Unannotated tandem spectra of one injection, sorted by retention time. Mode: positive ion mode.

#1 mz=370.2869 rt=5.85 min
Big peaks, 30-100%:
370.290
Mid-size peaks, 10-30%:
129.101,364.286
Small peaks, 0-10%:
97.100,111.116,130.104,257.197,289.217,294.279,294.892,295.226,312.289,350.271,358.945,359.279,364.953,365.287,368.267

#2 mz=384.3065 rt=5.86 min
Big peaks, 30-100%:
100.111,202.191,220.167,227.175,283.717,326.244,340.259
Mid-size peaks, 10-30%:
114.090,142.086,156.101,185.165,196.133,210.149,213.159,284.219,327.247,340.761,341.262

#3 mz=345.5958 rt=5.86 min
Big peaks, 30-100%:
100.111,241.191
Mid-size peaks, 10-30%:
156.101,216.207,224.164,304.741,305.243
Small peaks, 0-10%:
101.114,128.106,164.145,199.180,217.210,227.175

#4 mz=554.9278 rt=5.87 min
Big peaks, 30-100%:
554.931
Small peaks, 0-10%:
129.102,148.075,150.091,160.043,257.197,266.085,283.111,312.289,370.289,385.292,385.793,396.194,545.926,546.423,546.922,551.289,552.291

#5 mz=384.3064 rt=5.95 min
Big peaks, 30-100%:
100.111,142.085,202.191,227.175,283.717,284.219,326.243,340.259
Mid-size peaks, 10-30%:
114.090,156.101,185.164,196.133,210.149,213.159,220.167,327.247,340.761,341.262

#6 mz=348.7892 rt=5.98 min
Big peaks, 30-100%:
100.111
Mid-size peaks, 10-30%:
128.106,216.207,241.191
Small peaks, 0-10%:
101.114,156.101,164.145,199.180,224.164,227.175,304.741

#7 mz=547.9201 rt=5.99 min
Big peaks, 30-100%:
547.923
Mid-size peaks, 10-30%:
266.084,283.111
Small peaks, 0-10%:
129.102,133.085,144.076,148.075,150.090,160.043,257.197,269.186,284.114,312.289,378.284,396.195,445.248,538.918,539.414

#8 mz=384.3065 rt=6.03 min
Big peaks, 30-100%:
100.111,142.085,202.191,227.175,283.717,326.244,340.259
Mid-size peaks, 10-30%:
114.090,196.133,210.149,213.160,220.167,276.710,284.219,340.761,341.262
Small peaks, 0-10%:
185.165,327.247

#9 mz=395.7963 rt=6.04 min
Big peaks, 30-100%:
100.111,114.090,142.086,213.160,326.244,340.259
Mid-size peaks, 10-30%:
112.086,185.164,196.133,202.191,220.167,227.175,239.186,255.170,276.709,299.704,327.247
Small peaks, 0-10%:
341.262

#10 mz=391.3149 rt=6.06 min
Big peaks, 30-100%:
100.111,142.085,202.191,227.175,290.725,340.259,347.267
Mid-size peaks, 10-30%:
114.090,156.101,210.149,213.160,234.183,291.227,326.244,341.262,347.769,354.275
Small peaks, 0-10%:
185.165

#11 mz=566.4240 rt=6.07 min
Big peaks, 30-100%:
129.101,133.085,144.076
Mid-size peaks, 10-30%:
102.066,124.080,142.086,155.098,166.089,177.111,221.138,326.244,340.259,384.947
Small peaks, 0-10%:
104.051,114.090,188.101,199.126,257.199

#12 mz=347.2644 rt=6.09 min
Big peaks, 30-100%:
100.111
Mid-size peaks, 10-30%:
128.106,156.101,216.207,241.191
Small peaks, 0-10%:
101.114,114.090,129.101,142.085,164.145,199.180,224.164,227.175,304.740

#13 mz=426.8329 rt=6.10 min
Big peaks, 30-100%:
100.111,142.085,202.191,220.168,276.709,290.725,326.243,340.259,347.267
Mid-size peaks, 10-30%:
114.091,213.159,216.207,227.175,277.212,327.247,347.769,382.787,391.318

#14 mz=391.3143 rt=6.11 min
Big peaks, 30-100%:
100.111,202.191,227.175,290.725,340.259,347.267
Mid-size peaks, 10-30%:
142.086,156.101,210.148,213.160,234.183,291.227,326.243,347.769
Small peaks, 0-10%:
114.090,128.106,185.165,224.164

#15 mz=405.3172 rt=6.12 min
Big peaks, 30-100%:
100.111,114.090,142.086,156.101,213.159,326.244,340.259
Mid-size peaks, 10-30%:
112.086,128.106,185.165,227.175,244.213,290.725,299.244,347.268,405.320
Small peaks, 0-10%:
225.171,354.275

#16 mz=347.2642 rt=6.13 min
Big peaks, 30-100%:
100.111,114.090,131.117,210.149,227.175,326.243
Mid-size peaks, 10-30%:
128.106,150.129,185.165,213.160,244.201,283.718,340.259
Small peaks, 0-10%:
142.086,156.101,196.133,241.191,327.247

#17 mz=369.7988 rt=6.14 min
Big peaks, 30-100%:
100.111,128.106,156.101
Mid-size peaks, 10-30%:
199.180,227.175,241.193,258.229,354.275,369.801
Small peaks, 0-10%:
101.114,114.091,129.108,141.113,157.105,224.164,256.718,283.201,368.291

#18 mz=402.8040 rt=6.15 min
Big peaks, 30-100%:
100.111,114.090,142.086,156.101,213.160,326.244,340.259
Mid-size peaks, 10-30%:
112.086,128.106,185.165,227.176,244.213,255.170,269.186,290.725,347.268,354.275
Small peaks, 0-10%:
299.244

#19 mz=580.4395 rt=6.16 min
Big peaks, 30-100%:
100.111,102.066,133.085
Mid-size peaks, 10-30%:
124.080,129.102,142.087,146.093,155.098,156.101,177.112,213.159,257.196,326.245,340.260,576.643,576.975,577.420
Small peaks, 0-10%:
196.134

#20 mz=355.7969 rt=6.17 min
Big peaks, 30-100%:
100.111
Mid-size peaks, 10-30%:
216.207,224.164,248.199
Small peaks, 0-10%:
101.114,128.106,156.101,171.153,213.196,241.191,311.749

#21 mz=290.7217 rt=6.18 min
Big peaks, 30-100%:
100.111,129.102
Mid-size peaks, 10-30%:
95.084,257.197,273.264
Small peaks, 0-10%:
101.109,104.052,109.100,128.107,130.086,147.113,156.101,164.145,199.180,222.160,240.171,274.268,275.208

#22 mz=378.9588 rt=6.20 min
Big peaks, 30-100%:
378.962
Mid-size peaks, 10-30%:
372.958,373.291
Small peaks, 0-10%:
95.084,109.100,129.102,257.197,294.892,295.227,338.305,354.271,358.942,360.275,364.946,367.283,373.958,376.779,377.281

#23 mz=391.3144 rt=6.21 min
Big peaks, 30-100%:
100.111,216.207,220.168,227.175,283.717,326.244,340.259,347.267
Mid-size peaks, 10-30%:
114.090,142.086,156.101,196.133,210.149,213.160,284.219,290.725,347.769,354.275

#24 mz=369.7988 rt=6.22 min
Big peaks, 30-100%:
100.111,128.106,156.101
Mid-size peaks, 10-30%:
199.180,258.229,354.275,369.802
Small peaks, 0-10%:
101.114,114.090,129.104,141.113,157.105,227.176,241.193,283.202,355.278,368.290

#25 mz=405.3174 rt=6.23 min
Big peaks, 30-100%:
100.111,114.090,142.086,156.102,213.160,326.244,340.259
Mid-size peaks, 10-30%:
128.106,185.165,199.181,227.176,255.170,306.711,354.275,357.297,363.254,378.961,405.320

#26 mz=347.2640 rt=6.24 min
Big peaks, 30-100%:
100.111,114.090,131.117,210.149,227.175,244.202,326.244,340.260
Mid-size peaks, 10-30%:
142.086,150.129,157.138,185.165,196.133,213.159,283.717,341.264
Small peaks, 0-10%:
128.106,132.121

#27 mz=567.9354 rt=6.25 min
Big peaks, 30-100%:
567.938
Mid-size peaks, 10-30%:
133.085,177.112
Small peaks, 0-10%:
113.058,129.101,131.070,134.088,155.069,221.139,257.197,326.242,338.305,378.962,379.297,385.292,385.794,415.255,558.934

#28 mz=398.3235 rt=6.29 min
Big peaks, 30-100%:
100.111,202.191,234.183,297.733,354.275
Mid-size peaks, 10-30%:
142.086,156.101,210.149,227.175,298.235,340.260,354.777
Small peaks, 0-10%:
101.114,114.090,128.106,224.165,241.191,355.279

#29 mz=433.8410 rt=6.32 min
Big peaks, 30-100%:
142.086,202.191,220.168,276.710,326.244,333.252,333.754,389.794,390.296
Mid-size peaks, 10-30%:
100.111,114.091,196.133,213.160,227.176,277.212,283.718,327.247,340.260

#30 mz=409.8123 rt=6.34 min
Big peaks, 30-100%:
100.111,128.106,142.086,156.101,340.259
Mid-size peaks, 10-30%:
114.090,185.165,213.160,227.176,326.244,354.275
Small peaks, 0-10%:
129.102,210.149,244.213,269.186,299.703,363.253,371.313

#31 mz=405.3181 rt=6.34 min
Big peaks, 30-100%:
100.111,114.090,142.086,156.101
Mid-size peaks, 10-30%:
112.086,118.067,128.106,210.149,213.160,216.207,227.175,243.162,299.704,326.244,340.259,354.275,363.254,372.232

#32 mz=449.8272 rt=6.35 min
Big peaks, 30-100%:
100.111,114.091,118.067,133.085,142.086,156.101,202.191,213.160,292.696,326.243,349.238,349.740,405.780
Mid-size peaks, 10-30%:
185.165,236.153,340.259,358.216,406.281

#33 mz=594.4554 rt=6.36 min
Big peaks, 30-100%:
100.111,133.085,177.112
Mid-size peaks, 10-30%:
113.059,129.101,148.075,156.102,203.049,227.175,261.160,309.090,340.260,354.274,591.322
Small peaks, 0-10%:
99.042,137.058,326.116,591.655

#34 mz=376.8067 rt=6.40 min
Big peaks, 30-100%:
100.111
Mid-size peaks, 10-30%:
128.106,156.101
Small peaks, 0-10%:
101.114,129.103,213.196,241.192,258.229,368.291,376.810

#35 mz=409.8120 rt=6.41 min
Big peaks, 30-100%:
100.111,142.086,156.101,340.259,354.275
Mid-size peaks, 10-30%:
112.086,114.090,128.106,185.165,213.160,227.175,290.726,326.244
Small peaks, 0-10%:
101.114,199.181,210.149,239.186,241.191

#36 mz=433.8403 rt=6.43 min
Big peaks, 30-100%:
100.111,142.086,213.160,227.175,276.710,290.725,326.244,333.252,340.260,354.275,389.795
Mid-size peaks, 10-30%:
156.101,202.191,216.207,220.167,277.212,390.296,398.326

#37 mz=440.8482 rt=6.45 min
Big peaks, 30-100%:
202.191,283.718,326.244,340.260,340.761,396.801
Mid-size peaks, 10-30%:
100.111,142.086,213.160,220.168,227.175,276.710,284.219,341.263,397.303,439.328
Small peaks, 0-10%:
277.211,354.275

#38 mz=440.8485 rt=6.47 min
Big peaks, 30-100%:
202.191,276.710,283.718,326.244,340.259,396.801
Mid-size peaks, 10-30%:
100.111,142.086,213.160,220.168,227.175,277.211,284.219,333.252,340.761,341.262,397.303,439.327

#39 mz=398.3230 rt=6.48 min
Big peaks, 30-100%:
100.111,216.207,227.175,234.183,290.725,340.259,354.275
Mid-size peaks, 10-30%:
142.086,156.101,210.149,291.227,354.777
Small peaks, 0-10%:
101.114,114.090,128.106,199.180,326.244,355.278

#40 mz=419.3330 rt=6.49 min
Big peaks, 30-100%:
100.111,128.106,156.101
Mid-size peaks, 10-30%:
340.259,354.275
Small peaks, 0-10%:
101.114,112.086,142.086,185.165,199.180,213.160,224.165,227.176,241.191,269.186,361.283,371.313,419.336

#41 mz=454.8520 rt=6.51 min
Big peaks, 30-100%:
100.111,114.090,142.086,213.160,326.244,340.260,356.246,412.787
Mid-size peaks, 10-30%:
118.067,156.102,185.165,202.191,227.175,292.696,299.704,327.247,356.748,413.290

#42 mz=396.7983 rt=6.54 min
Big peaks, 30-100%:
100.111,216.207,234.183,290.725,340.259,354.275
Mid-size peaks, 10-30%:
114.090,128.106,142.086,156.102,199.180,210.149,227.175,291.227,341.263,354.777
Small peaks, 0-10%:
157.137,355.278

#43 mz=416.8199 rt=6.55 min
Big peaks, 30-100%:
100.111,156.101
Mid-size peaks, 10-30%:
112.086,128.106,142.086,227.175,297.733,340.259,354.275,361.283
Small peaks, 0-10%:
101.114,114.090,199.180,224.164,234.183,239.187,241.191,306.712

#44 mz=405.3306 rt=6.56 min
Big peaks, 30-100%:
100.111,297.733,361.283
Mid-size peaks, 10-30%:
156.101,216.207,224.164,234.183,298.235,340.259,354.275,361.785
Small peaks, 0-10%:
101.114,128.106,210.149,227.175,241.191,304.741,341.262

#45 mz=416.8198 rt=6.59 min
Big peaks, 30-100%:
100.111,156.101
Mid-size peaks, 10-30%:
114.090,128.106,142.086,199.181,227.175,340.259,354.275
Small peaks, 0-10%:
101.114,112.086,185.165,213.160,241.191,269.186,297.734,361.283,368.291

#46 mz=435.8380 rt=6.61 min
Big peaks, 30-100%:
100.111,156.102,340.260,396.801,435.841
Mid-size peaks, 10-30%:
114.090,118.068,128.106,129.102,142.086,213.160,220.168,227.176,276.710,283.718,326.244,333.252,354.275

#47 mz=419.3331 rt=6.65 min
Big peaks, 30-100%:
100.111,128.106,156.101
Mid-size peaks, 10-30%:
112.086,114.090,142.086,185.165,213.160,224.164,227.175,239.186,241.191,297.733,326.244,340.259,354.275,368.291,419.336

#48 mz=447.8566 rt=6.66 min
Big peaks, 30-100%:
100.111,142.086,202.191,227.175,283.718,290.725,326.244,340.259,347.267,347.769,403.810,404.311
Mid-size peaks, 10-30%:
114.090,213.160,216.207,220.167,276.710,340.761

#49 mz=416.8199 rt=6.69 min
Big peaks, 30-100%:
100.111,156.101
Mid-size peaks, 10-30%:
101.114,114.090,128.106,142.086,227.175,241.191,340.259,354.275
Small peaks, 0-10%:
199.180,216.207,224.164,297.733,305.242,355.278,368.291,368.792

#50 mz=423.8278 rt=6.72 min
Big peaks, 30-100%:
100.111,156.101
Mid-size peaks, 10-30%:
128.106,241.191,354.275,368.291
Small peaks, 0-10%:
101.114,112.086,114.090,142.085,199.180,224.164,227.175,239.186,304.741,313.719,355.278,377.270

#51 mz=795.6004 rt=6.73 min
Big peaks, 30-100%:
326.244,439.327,552.412
Mid-size peaks, 10-30%:
196.133,213.160,312.229,327.246,440.331,553.415
Small peaks, 0-10%:
142.085,185.164,210.148,227.175,340.259,665.497

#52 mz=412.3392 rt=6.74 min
Big peaks, 30-100%:
100.111,241.191,304.741,368.290
Mid-size peaks, 10-30%:
156.101,216.207,224.164,305.242,354.275,368.792
Small peaks, 0-10%:
101.114,128.106,164.145,199.180,227.175,305.744,355.278,369.294

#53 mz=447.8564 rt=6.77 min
Big peaks, 30-100%:
100.111,142.086,227.175,283.717,326.244,340.259,403.809,404.311
Mid-size peaks, 10-30%:
114.091,156.101,213.160,216.207,276.710,284.219,290.725,340.761,347.267,354.275

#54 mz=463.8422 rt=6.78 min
Big peaks, 30-100%:
100.111,133.085,142.085,156.101,326.244,340.259,354.275,356.245,419.795
Mid-size peaks, 10-30%:
102.066,114.090,124.080,128.106,185.165,213.160,227.175,299.703,363.254

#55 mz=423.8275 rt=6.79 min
Big peaks, 30-100%:
100.111,128.106,156.101
Mid-size peaks, 10-30%:
112.086,241.191,304.741,340.259,354.275,368.291
Small peaks, 0-10%:
101.114,185.165,199.180,213.160,224.164,227.175,239.186,283.202,382.306

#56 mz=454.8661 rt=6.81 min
Big peaks, 30-100%:
100.111,202.191,227.175,290.725,340.259,354.275,354.777,410.817,411.319
Mid-size peaks, 10-30%:
142.085,156.101,216.207,234.183,283.718,291.227,347.267,368.291,453.343

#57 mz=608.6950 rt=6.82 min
Big peaks, 30-100%:
102.066,124.080,133.085,155.098,177.112,221.137,326.244,340.260,354.274,439.328
Mid-size peaks, 10-30%:
146.092,199.124,224.165,243.151,374.210,412.342,448.850,481.376

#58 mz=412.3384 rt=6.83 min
Big peaks, 30-100%:
100.111,241.191,304.741,354.275,368.291
Mid-size peaks, 10-30%:
156.101,216.207,224.164,305.243,368.793
Small peaks, 0-10%:
101.114,128.106,164.145,199.180,227.175,305.744,355.278,369.294

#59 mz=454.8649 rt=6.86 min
Big peaks, 30-100%:
100.111,216.207,227.175,283.718,290.726,340.260,347.268,347.769,354.275,410.817,411.319
Mid-size peaks, 10-30%:
142.086,156.102,202.191,284.219,326.244,354.777,453.343

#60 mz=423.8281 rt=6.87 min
Big peaks, 30-100%:
100.111,128.106,156.101
Mid-size peaks, 10-30%:
142.085,199.180,227.175,257.177,320.727,340.259,354.275,384.277
Small peaks, 0-10%:
114.090,216.207,224.164,241.191,283.202,368.291,386.247

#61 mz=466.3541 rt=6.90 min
Big peaks, 30-100%:
100.111,142.086,156.101,326.244,340.259,354.275
Mid-size peaks, 10-30%:
114.090,128.106,185.165,210.149,213.160,227.175,290.725,341.262,347.267,363.254,410.817,426.803

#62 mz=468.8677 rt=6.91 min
Big peaks, 30-100%:
100.111,142.085,156.101,326.244,340.260,354.275
Mid-size peaks, 10-30%:
114.090,128.106,185.165,213.160,227.175,290.725,306.712,341.262,363.253,370.261,426.803,427.306

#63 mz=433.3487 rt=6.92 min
Big peaks, 30-100%:
100.111
Mid-size peaks, 10-30%:
128.106,156.101,354.275,368.290
Small peaks, 0-10%:
101.114,112.086,199.180,224.164,227.175,239.186,241.191,248.199,283.202,311.749,375.299,385.328,433.352

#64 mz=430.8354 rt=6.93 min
Big peaks, 30-100%:
100.111
Mid-size peaks, 10-30%:
128.106,156.101,354.275,368.290
Small peaks, 0-10%:
101.114,112.086,199.180,224.164,227.175,239.186,241.191,248.199,283.202,311.749,375.298,382.306,385.328

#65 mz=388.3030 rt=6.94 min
Big peaks, 30-100%:
388.306
Mid-size peaks, 10-30%:
129.101,385.292
Small peaks, 0-10%:
95.084,100.110,257.197,294.892,295.226,369.952,374.290,376.779,377.278,382.302,382.968,383.304,384.935,385.794,386.294

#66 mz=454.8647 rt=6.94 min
Big peaks, 30-100%:
100.111,216.207,227.175,283.718,290.725,340.259,347.268,347.769,354.275,410.818,411.319
Mid-size peaks, 10-30%:
142.085,156.102,213.159,291.227,297.733,326.244,453.343

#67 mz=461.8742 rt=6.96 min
Big peaks, 30-100%:
100.111,202.191,297.733,354.275,361.283,417.825
Mid-size peaks, 10-30%:
142.085,156.101,216.206,224.165,227.175,234.183,241.191,290.726,298.235,340.259,361.785,418.326

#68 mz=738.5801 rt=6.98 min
Big peaks, 30-100%:
100.111,354.275,481.374
Mid-size peaks, 10-30%:
133.085,224.164,227.175,355.278,482.377
Small peaks, 0-10%:
101.113,102.066,124.079,155.099,156.102,177.112,199.180,368.291,608.473,609.477

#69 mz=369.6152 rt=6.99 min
Big peaks, 30-100%:
100.111,131.117,241.191,258.217,304.741,354.275
Mid-size peaks, 10-30%:
114.090,224.164,305.243
Small peaks, 0-10%:
101.114,129.103,132.120,164.145,225.169,227.175,259.220,305.745,355.277

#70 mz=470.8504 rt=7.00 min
Big peaks, 30-100%:
100.111,156.101,340.259,354.275
Mid-size peaks, 10-30%:
112.086,128.106,142.086,213.160,227.175,290.725,297.733,326.244,361.283,363.254,368.291,417.825,418.326,426.804

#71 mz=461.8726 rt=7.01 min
Big peaks, 30-100%:
100.111,216.207,290.725,340.259,354.275,354.777,417.825,418.327
Mid-size peaks, 10-30%:
142.085,156.101,202.191,224.164,227.175,234.183,291.227,297.733,355.278,361.283

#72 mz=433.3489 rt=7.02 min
Big peaks, 30-100%:
100.111,128.106,156.101,354.275
Mid-size peaks, 10-30%:
199.180,227.175,283.202,385.328,433.351
Small peaks, 0-10%:
101.114,157.105,224.164,241.192,258.229,320.267,355.278,368.291,382.306

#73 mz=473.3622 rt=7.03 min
Big peaks, 30-100%:
100.111,156.101,340.259,354.275
Mid-size peaks, 10-30%:
112.086,128.106,142.086,199.180,213.159,227.175,239.187,241.191,290.725,297.733,368.290,417.825,418.326
Small peaks, 0-10%:
341.262

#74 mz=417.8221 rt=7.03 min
Big peaks, 30-100%:
100.111,311.748
Mid-size peaks, 10-30%:
156.101,216.207,224.164,248.199,312.251,368.291,375.298,375.801
Small peaks, 0-10%:
101.114,128.106,129.101,131.117,241.191,244.201,299.703,356.246

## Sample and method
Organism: Photorhabdus or Xenorhabdus
MS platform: impact
Preparation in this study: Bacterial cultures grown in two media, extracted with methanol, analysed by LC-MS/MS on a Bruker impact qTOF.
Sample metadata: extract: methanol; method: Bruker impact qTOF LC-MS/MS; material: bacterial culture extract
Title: PhotoXeno Thai screen
Accession: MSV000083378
